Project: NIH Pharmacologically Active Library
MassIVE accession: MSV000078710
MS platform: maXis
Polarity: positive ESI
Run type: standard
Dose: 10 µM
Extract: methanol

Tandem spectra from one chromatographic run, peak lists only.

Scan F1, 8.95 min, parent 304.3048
91.0528 34
91.0680 27
152.8260 27
172.1077 26
180.1128 35
204.1376 30
212.2355 100
212.2591 25
248.1354 27
288.1756 25

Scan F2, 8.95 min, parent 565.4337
123.0411 16
129.9892 12
158.9613 24
223.0694 15
226.9553 15
282.2866 19
362.0385 12
523.3297 17
539.4513 15
563.3771 100

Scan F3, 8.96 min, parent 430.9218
90.9807 27
113.0995 28
129.9892 29
158.9641 100
167.8858 25
247.1269 29
265.1692 29
428.3821 45
429.3077 44
429.3997 43

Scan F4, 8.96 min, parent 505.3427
129.9869 66
149.0240 68
149.1285 65
217.1169 69
263.1474 78
480.2191 74
490.4263 63
497.8101 75
501.3556 62
503.3203 100

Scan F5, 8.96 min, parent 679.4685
339.8347 21
383.1488 21
439.2113 45
495.2590 48
496.2793 22
551.3325 56
607.4018 38
676.4536 25
677.4524 40
679.4639 100

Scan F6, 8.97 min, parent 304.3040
72.0310 27
91.0572 64
91.0723 24
150.0906 26
185.1177 23
212.2365 100
255.0612 30
287.1557 24
302.1940 24
302.2831 24

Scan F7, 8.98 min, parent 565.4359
158.9694 25
220.2068 11
226.9520 29
282.8215 10
283.2936 11
311.3163 16
524.4085 10
550.9522 11
562.4127 10
563.3770 100

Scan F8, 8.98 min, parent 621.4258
174.8389 15
240.9574 31
377.2708 14
390.4778 16
411.1478 17
578.3310 14
579.3308 19
619.3578 18
619.4165 15
621.4236 100

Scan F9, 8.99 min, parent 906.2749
149.0443 100
207.0331 49
221.0772 85
225.0411 99
226.9509 84
239.0941 61
341.0173 68
343.0181 57
355.0689 83
429.0879 54

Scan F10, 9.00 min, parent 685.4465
226.9531 71
371.2291 46
384.1467 47
385.1426 100
496.2699 45
497.2511 46
525.3607 53
609.4101 51
683.4220 84
683.4681 66

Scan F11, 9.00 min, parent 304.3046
77.0128 18
91.0566 21
98.0947 18
106.0725 17
129.9910 20
190.1582 21
212.2355 100
213.2450 37
259.1424 22
302.7647 19

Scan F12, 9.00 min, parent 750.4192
447.1573 5
471.1455 5
693.3496 12
694.3521 8
695.3521 11
709.3781 100
710.3807 48
711.3757 49
712.3766 21
713.3923 6

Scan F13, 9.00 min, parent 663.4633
226.9577 31
251.0431 35
383.1462 67
439.2038 41
440.2109 25
495.2623 100
496.2675 38
551.3270 62
552.3319 25
661.4620 23

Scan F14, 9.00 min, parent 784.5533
107.0732 7
122.0974 100
123.0967 22
124.0863 6
158.9616 5
383.1359 5
495.2592 7
496.2769 8
551.3287 10
607.3976 6

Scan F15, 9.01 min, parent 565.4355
96.0866 14
158.9653 20
174.1315 15
205.8324 13
226.9501 39
310.3122 17
526.4013 14
563.2874 12
563.3741 100
563.4479 12

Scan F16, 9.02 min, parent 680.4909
383.1389 37
439.2031 75
440.2057 21
495.2639 100
496.2691 48
551.3247 77
552.3299 28
607.3859 28
608.3927 26
663.4430 14

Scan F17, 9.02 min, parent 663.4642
327.0752 54
383.1384 100
384.1436 19
439.2012 85
495.2621 99
496.2681 40
497.2631 24
551.3300 73
552.3309 33
607.3857 33

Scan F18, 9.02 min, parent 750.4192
333.0692 9
685.4272 15
693.3433 16
694.3529 8
695.3293 11
696.3399 10
709.3776 100
710.3810 49
711.3772 41
712.3816 19

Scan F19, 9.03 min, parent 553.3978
109.1050 15
145.1088 12
263.1892 18
263.2113 13
312.9932 12
313.1767 100
314.1851 52
509.3136 13
550.6341 25
551.6195 16

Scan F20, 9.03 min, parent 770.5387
64.9715 8
108.0820 100
109.0764 20
113.0632 9
158.9664 12
184.8900 8
226.9516 33
511.3593 8
726.3931 8
768.7790 10

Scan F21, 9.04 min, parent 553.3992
137.1323 6
173.1428 6
307.1788 6
312.1680 8
313.1791 100
314.1842 22
315.1876 11
550.6299 10
550.7271 7
551.6378 6

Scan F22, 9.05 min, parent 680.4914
383.1381 30
439.2026 74
440.2050 23
495.2645 100
496.2647 42
551.3262 56
552.3313 28
607.3910 36
608.3919 21
663.4482 13

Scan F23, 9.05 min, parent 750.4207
685.4321 44
686.4370 16
693.3475 25
694.3546 12
695.3435 15
709.3772 100
710.3802 62
711.3747 72
712.3821 28
713.3867 8

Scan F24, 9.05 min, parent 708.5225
383.1359 25
384.1352 16
439.2020 61
495.2652 100
551.3246 85
552.3229 21
607.3848 43
608.3781 28
664.4607 19
687.4802 27

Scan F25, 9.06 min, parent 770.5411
57.9195 9
108.0815 100
109.0809 13
226.9487 12
362.9318 11
495.2652 10
537.3439 9
551.3376 10
667.1802 10
700.9982 9

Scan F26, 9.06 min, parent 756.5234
94.0655 80
216.9697 14
655.3475 15
685.4415 100
686.4382 91
687.4431 30
711.3935 19
712.3795 58
713.3978 30
754.2245 17

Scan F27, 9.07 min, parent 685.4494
384.1414 93
440.2047 71
441.2066 68
497.2672 100

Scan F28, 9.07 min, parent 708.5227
327.0836 20
383.1426 26
384.1396 24
439.1997 48
440.2015 31
495.2661 100
496.2673 29
551.3280 42
607.3870 37
608.3922 18

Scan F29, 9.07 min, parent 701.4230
108.0867 34
158.9674 59
226.9521 100
257.1504 31
359.1766 28
380.2452 28
451.7876 26
567.2626 26
698.4637 49
701.4237 78

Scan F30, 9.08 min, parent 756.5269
94.0663 44
439.1869 20
685.4305 100
686.4384 88
687.4296 29
688.4387 23
696.3599 22
711.3710 21
712.3840 43
713.3768 23

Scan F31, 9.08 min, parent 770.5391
108.0818 100
109.0792 19
113.1119 9
158.9678 13
226.9491 21
362.9395 14
437.2816 11
489.8436 10
495.2596 11
767.4940 10

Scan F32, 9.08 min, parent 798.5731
134.0973 17
134.1196 8
136.1123 100
137.1119 47
138.0951 16
138.1041 12
495.2678 9
685.4290 12
795.1478 8
795.5369 9

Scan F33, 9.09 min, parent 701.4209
226.9528 100
355.0738 24
372.2623 26
603.4266 25
606.7018 24
685.4420 27
698.5082 25
698.9727 27
699.1042 28
699.4568 30

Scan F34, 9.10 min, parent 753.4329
94.0656 24
685.4347 100
686.4353 55
687.4364 18
693.3460 26
695.3512 17
709.3810 70
710.3808 42
711.3787 79
712.3813 33

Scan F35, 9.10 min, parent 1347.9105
685.4354 100
686.4383 41
687.4422 13
688.4395 4

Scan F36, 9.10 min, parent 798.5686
104.0775 5
107.0733 7
134.0983 11
136.1127 100
137.1092 22
138.1085 7
411.2615 6
438.0235 6
439.2114 7
685.4308 11

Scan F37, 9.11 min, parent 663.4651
327.0786 32
383.1408 74
384.1444 20
439.2034 92
440.2056 22
495.2663 100
496.2701 41
551.3272 51
552.3309 15
607.3900 13

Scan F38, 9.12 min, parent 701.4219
90.9769 53
158.9676 81
226.9500 100
271.1496 40
375.2058 56
518.3242 43
645.3656 47
698.3807 79
699.4959 63
699.9150 42

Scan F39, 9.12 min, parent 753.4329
94.0650 20
685.4346 100
686.4438 46
687.4565 12
693.3379 23
695.3450 19
709.3782 46
710.3838 60
711.3802 49
712.3810 24

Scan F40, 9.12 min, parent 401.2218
107.0528 47
191.1505 49
263.0519 55
271.1181 48
280.0786 73
283.2616 56
291.0707 58
329.9897 48
336.2047 48
342.0211 100

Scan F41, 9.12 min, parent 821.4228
158.0968 46
158.1541 24
159.0970 12
160.1107 16
161.1077 30
162.1295 19
685.4365 100
686.4388 37
687.4423 16
688.4728 11

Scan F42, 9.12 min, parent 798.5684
60.9187 8
123.0808 8
134.0976 19
136.1116 100
137.1093 26
196.0718 8
440.1172 8
685.4333 12
686.4456 10
692.9190 8

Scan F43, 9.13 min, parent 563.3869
140.1487 45
163.1463 44
226.9540 48
285.1293 47
407.0787 51
425.0623 50
527.3210 58
560.3405 52
560.5384 48
561.4059 100

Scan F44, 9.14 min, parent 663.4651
327.0788 37
383.1405 87
384.1447 19
439.2032 86
440.2058 33
495.2645 100
496.2668 43
551.3262 46
552.3278 15
607.3886 22

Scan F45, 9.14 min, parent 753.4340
94.0666 21
685.4320 100
686.4337 42
687.4368 14
693.3478 18
696.3343 14
709.3758 78
710.3761 44
711.3844 36
712.3809 27

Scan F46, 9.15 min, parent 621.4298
158.9684 64
196.9279 75
240.9702 80
363.7134 69
578.4521 78
583.3834 64
593.4446 73
619.4302 93
619.4451 100
619.6474 68

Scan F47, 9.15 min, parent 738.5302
323.0552 65
487.3184 65
551.3277 81
607.3929 69
639.3967 73
685.4110 100
735.7932 85
736.3936 68
736.5181 70
738.5288 97

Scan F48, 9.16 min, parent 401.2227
147.1138 46
173.1304 38
191.1439 100
208.0365 41
218.0359 35
230.0603 49
248.0857 41
262.0479 50
291.0815 52
342.0111 41

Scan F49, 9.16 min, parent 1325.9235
495.2649 61
496.2709 55
551.3268 71
552.3265 34
553.3358 15
607.3896 100
608.3997 36
663.4474 89
664.4518 30
686.4359 21

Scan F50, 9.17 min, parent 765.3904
108.0810 100
226.9435 55
352.1383 43
592.2274 46
609.2390 34
624.2027 33
685.4222 63
685.4561 43
699.3332 35
727.4012 54

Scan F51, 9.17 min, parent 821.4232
106.8691 19
117.0895 18
158.0958 49
159.0999 33
160.1135 29
161.1057 46
163.1221 27
685.4351 100
686.4299 19
691.3036 20

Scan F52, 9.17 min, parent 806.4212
142.0968 27
552.2032 29
555.2033 25
648.2893 33
649.2893 58
664.3128 100
665.3134 79
666.3242 92
667.2911 27
765.3878 21

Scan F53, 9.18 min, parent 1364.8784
226.9507 6
608.3855 7
663.4496 14
664.4627 8
701.4066 100
702.4099 40
702.4975 6
703.4018 17
704.4185 8
705.2563 6

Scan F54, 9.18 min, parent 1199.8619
253.9016 11
531.4265 10
537.3901 100
538.3892 46
539.4020 23
539.4429 15
539.4797 10
540.4017 10
685.4279 51
686.4362 20

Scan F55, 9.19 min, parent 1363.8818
265.9595 5
493.8240 6
663.4421 17
685.4286 11
686.4480 5
701.4076 100
702.4073 49
703.4092 16
704.4120 5
905.4379 6

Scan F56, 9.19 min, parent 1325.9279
495.2632 52
496.2634 25
497.2653 16
551.3240 74
552.3280 49
607.3859 75
608.3937 43
663.4502 100
664.4561 52
665.4606 14

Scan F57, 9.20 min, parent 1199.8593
321.2328 6
486.0662 6
537.3923 100
538.3943 36
539.4016 17
540.3864 7
591.6898 6
685.4285 62
686.4401 33
687.4342 8

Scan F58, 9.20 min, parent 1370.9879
551.3282 29
552.3228 25
607.3732 25
608.3984 33
663.4496 100
664.4535 47
665.4429 19
704.4153 29
705.5683 18
712.3834 26

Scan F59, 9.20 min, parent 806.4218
147.0884 68
226.9501 48
592.2175 55
609.2469 48
648.2714 64
648.3168 89
664.3121 99
665.3149 49
666.3070 100
668.3226 54

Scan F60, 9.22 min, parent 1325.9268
495.2619 73
496.2697 24
551.3243 100
552.3278 33
553.3225 18
607.3896 67
608.3937 40
609.3962 23
663.4468 91
664.4536 47

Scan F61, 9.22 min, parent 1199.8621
535.3984 11
537.3962 100
538.3961 37
538.5576 10
539.3378 10
539.4003 23
540.3854 11
685.4330 43
686.4401 35
687.4360 10

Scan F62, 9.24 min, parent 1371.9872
551.3273 32
607.3965 43
608.3918 30
609.3948 32
663.4469 100
664.4589 70
703.4221 27
708.5254 40
775.5871 25
988.4686 26

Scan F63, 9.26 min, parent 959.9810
122.0977 30
158.9633 35
294.2066 23
296.1317 45
299.2068 25
300.2490 24
614.5846 26
685.4376 100
685.5033 25
686.4559 24

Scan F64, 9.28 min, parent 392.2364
147.1181 55
212.9638 34
251.0123 45
269.0245 78
285.1522 38
287.0364 100
305.0351 34
305.0575 82
311.0742 57
343.1049 52

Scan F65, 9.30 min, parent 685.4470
63.9933 68
140.9137 100
213.0066 59
232.9306 99
234.9616 96
244.0445 59
440.7631 72
496.2850 71
682.4223 67
682.9208 77

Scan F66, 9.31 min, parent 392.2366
74.9311 35
132.0870 63
140.9245 56
147.1170 100
153.0150 35
251.0117 65
267.0903 51
269.0221 89
287.0396 79
311.0639 49

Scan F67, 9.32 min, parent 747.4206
217.9586 61
268.9998 70
362.8784 66
419.1236 68
454.7786 66
492.8340 100
513.2463 90
549.2798 93
694.5627 66
709.3780 70

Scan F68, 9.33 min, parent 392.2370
117.0723 37
147.1177 93
178.9307 39
194.9579 34
214.9156 52
251.0153 49
269.0234 41
287.0268 51
305.0471 100
323.0510 37

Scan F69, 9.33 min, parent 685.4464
214.9147 100
232.9257 58
233.1802 42
474.8285 52
490.7769 42
531.4907 51
553.3311 39
633.6812 43
641.8992 38
681.4694 42

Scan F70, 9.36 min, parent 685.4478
65.0790 37
158.9256 40
159.8276 38
232.9311 100
402.8001 38
519.2065 39
519.4560 47
549.1914 42
591.1965 39
678.2112 38

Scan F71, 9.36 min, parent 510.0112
147.1248 32
156.0309 32
185.9387 29
232.9309 100
263.0368 29
373.8335 28
396.8268 34
405.7254 26
454.7448 27
463.7742 31

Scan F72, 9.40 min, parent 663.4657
307.1140 68
327.0776 54
383.1380 59
439.2026 100
440.2250 48
495.2684 89
520.9720 44
551.3211 84
552.3338 49
592.9640 49

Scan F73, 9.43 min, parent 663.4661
184.0006 44
383.1326 54
439.2061 100
440.2072 40
495.2633 73
496.2692 42
551.3273 38
552.3314 37
595.7054 37
608.4095 37

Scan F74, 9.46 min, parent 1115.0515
73.0734 18
127.9454 19
150.9832 17
178.0134 17
192.0177 19
194.0332 100
196.0326 62
230.8913 17
852.6254 18
898.4566 24

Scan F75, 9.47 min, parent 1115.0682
189.9934 16
192.0169 17
194.0331 100
195.0208 13
195.0552 14
196.0347 51
366.3252 14
916.4368 16
922.0668 14
1040.9706 15

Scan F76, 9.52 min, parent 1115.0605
193.0152 12
193.9343 12
194.0343 100
196.0304 53
197.0845 12
656.6431 12
671.8210 13
736.8522 15
875.7905 13
944.0153 13

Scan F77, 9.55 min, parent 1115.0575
114.9653 18
115.1190 23
165.0046 25
177.0009 19
194.0365 100
195.0383 30
195.0449 37
196.0340 76
889.8884 26
961.1780 18

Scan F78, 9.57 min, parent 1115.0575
61.8997 24
157.0845 25
178.0246 23
193.9231 20
194.0360 100
196.0321 50
404.2440 24
881.0696 21
921.9931 20
1096.0332 28

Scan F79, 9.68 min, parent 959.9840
107.9667 100
297.2011 68
302.8582 70
621.1542 68
647.1044 89
660.6418 77
669.6604 96
680.3642 70
780.6169 94
811.5345 77

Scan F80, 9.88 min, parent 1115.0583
141.9069 28
153.1876 30
188.9964 32
194.0367 100
194.0648 34
345.1342 28
559.0164 29
562.7354 31
823.2341 40
852.9233 32

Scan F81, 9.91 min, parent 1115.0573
143.1114 27
194.0351 100
195.0443 27
196.0314 42
533.1401 25
592.2184 24
709.6035 22
713.1814 30
734.3792 21
755.6576 21

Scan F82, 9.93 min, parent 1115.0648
138.1387 23
148.9750 15
162.0191 17
194.0335 100
196.0332 42
197.0368 15
553.7861 16
798.7322 15
934.3832 18
941.2095 22
